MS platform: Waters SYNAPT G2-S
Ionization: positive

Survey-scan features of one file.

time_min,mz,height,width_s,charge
7.36,308.206,5.6e2,15,-
7.36,331.151,5.2e2,20,-
7.36,343.172,4.9e2,25,-
7.36,415.280,4.9e2,25,-
7.42,495.253,2.0e3,21,-
7.42,401.230,9.3e2,25,-
7.42,527.246,4.3e2,21,-
7.50,249.184,2.9e3,17,-
7.50,289.178,1.7e3,28,-
7.50,194.118,7.8e2,68,-
7.50,375.176,5.7e2,20,-
7.55,507.256,2.9e3,20,-
7.55,193.123,2.3e3,13,-
7.55,495.257,2.3e3,12,-
7.55,551.281,2.2e3,20,-
7.55,419.203,2.0e3,20,-
7.55,271.187,1.6e3,20,-
7.55,356.278,1.6e3,16,-
7.55,463.229,1.2e3,16,-
7.55,382.164,4.7e2,17,-
7.55,220.111,3.9e2,45,-
7.63,581.328,1.5e3,16,-
7.63,149.023,9.8e2,23,-
7.63,497.272,5.1e2,12,-
7.63,339.155,4.2e2,15,-
7.63,464.281,3.6e2,36,-
7.69,184.885,7.9e2,40,-
7.69,157.083,1.7e2,20,-
7.75,370.294,1.4e3,12,-
7.75,245.102,2.3e2,28,-
7.75,285.131,1.6e2,20,-
7.83,350.253,2.1e3,16,1
7.83,491.260,1.6e3,20,-
7.83,228.269,1.5e3,28,-
7.83,140.991,7.4e2,87,-
7.83,323.145,6.4e2,25,-
7.83,535.285,5.1e2,31,-
7.83,257.138,2.2e2,20,-
7.83,333.151,2.0e2,28,-
7.89,329.229,2.1e3,23,-
